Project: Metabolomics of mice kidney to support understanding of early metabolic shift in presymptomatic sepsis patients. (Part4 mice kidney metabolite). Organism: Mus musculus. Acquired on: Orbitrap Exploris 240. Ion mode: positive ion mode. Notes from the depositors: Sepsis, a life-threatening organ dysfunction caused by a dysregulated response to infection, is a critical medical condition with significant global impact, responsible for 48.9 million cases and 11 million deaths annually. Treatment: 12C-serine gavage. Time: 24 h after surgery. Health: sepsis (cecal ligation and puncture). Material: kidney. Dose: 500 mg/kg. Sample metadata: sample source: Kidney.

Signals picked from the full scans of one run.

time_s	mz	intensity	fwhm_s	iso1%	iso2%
288	198.074	3.4e5	3	-	-
288	76.039	2.7e5	4	-	-
288	246.134	2.7e5	5	-	-
289	117.959	8.7e5	5	-	-
289	407.207	3.7e5	3	-	-
289	236.128	3.0e5	12	15	-
289	397.124	2.7e5	3	-	-
290	245.161	1.3e6	3	-	-
290	156.138	3.5e5	3	-	-
290	445.277	3.1e5	3	-	-
291	174.124	1.2e6	3	-	-
291	260.149	8.2e5	3	-	-
291	311.124	4.6e5	3	-	-
291	416.262	4.3e5	3	20	-
291	228.087	3.4e5	4	12	-
291	504.242	3.1e5	3	-	-
291	388.219	3.1e5	2	-	-
291	162.022	3.0e5	3	-	-
291	417.246	2.9e5	2	-	-
291	238.093	2.8e5	2	-	-
292	191.121	1.2e6	3	-	-
292	359.265	9.1e5	3	-	-
292	215.103	8.9e5	3	-	-
292	166.086	7.6e5	3	-	-
292	225.160	6.4e5	2	-	-
292	252.159	8.6e5	10	14	-
292	345.213	5.1e5	3	-	-
292	306.166	4.8e5	3	-	-
292	232.124	4.5e5	3	-	-
292	463.241	3.9e5	3	-	-
292	288.156	3.6e5	3	-	-
292	344.091	2.8e5	3	-	-
293	205.118	1.6e6	4	10	-
293	158.081	5.4e5	3	8	-
293	260.160	3.5e5	4	-	-
293	198.074	2.8e5	3	-	-
293	129.055	2.8e5	4	-	-
293	317.218	2.6e5	3	-	-
293	415.194	2.5e5	3	38	-
293	74.060	2.5e5	39	-	-
294	240.087	1.5e6	3	-	-
294	172.133	3.8e5	3	-	-
294	389.224	3.1e5	4	-	-
294	317.182	2.8e5	3	-	-
295	359.240	1.3e6	3	15	3
295	435.202	1.2e6	3	-	-
295	217.118	5.5e5	3	-	-
295	337.191	3.1e5	3	-	-
295	272.124	2.5e5	3	-	-
295	164.057	8.9e5	3	-	-
295	222.656	7.8e5	3	19	-
295	388.238	5.9e5	3	21	-
295	165.041	4.3e5	3	-	-
296	113.035	1.6e6	3	-	-
296	168.066	1.5e6	3	8	-
296	260.197	1.0e6	3	-	-
296	136.039	5.5e5	3	-	-
296	81.033	4.6e5	3	-	-
296	226.107	3.8e5	3	-	-
296	117.055	3.8e5	4	-	-
296	229.082	3.2e5	3	-	-
296	145.050	3.2e5	3	-	-
296	99.044	3.0e5	3	-	-
296	238.144	2.9e5	14	-	-
296	489.249	2.5e5	3	44	-
296	121.051	2.5e5	3	-	-
297	411.272	1.3e6	3	20	-
297	222.080	9.5e5	3	-	-
297	278.125	8.8e5	3	-	-
297	253.118	8.6e5	3	13	-
297	206.139	7.9e5	3	-	-
297	430.241	6.5e5	3	-	-
297	197.626	5.3e5	3	-	-
297	356.745	5.2e5	3	34	-
297	142.086	3.8e5	3	-	-
297	359.265	2.6e5	3	-	-
297	177.102	5.9e5	3	-	-
297	398.204	4.2e5	3	16	-
298	174.124	1.5e6	3	-	-
298	112.050	5.4e5	3	-	-
298	258.108	2.7e5	3	-	-
298	131.070	2.6e5	7	-	-
299	482.236	1.3e6	3	21	-
299	146.081	8.8e5	3	-	-
299	384.704	8.0e5	3	37	-
299	264.144	6.9e5	5	12	-
299	187.058	5.9e5	3	-	-
299	231.134	4.3e5	3	-	-
299	246.134	4.1e5	5	14	-
299	165.076	3.5e5	3	-	-
299	207.116	3.4e5	3	-	-
299	292.133	3.1e5	3	-	-
299	128.071	2.5e5	3	-	-
299	478.108	1.9e6	3	17	-
299	239.103	1.3e6	3	-	-
299	385.129	9.7e5	3	-	-
299	410.167	2.6e5	2	-	-
300	225.121	6.0e5	3	-	-
300	417.246	5.2e5	3	-	-
300	244.129	4.1e5	3	-	-
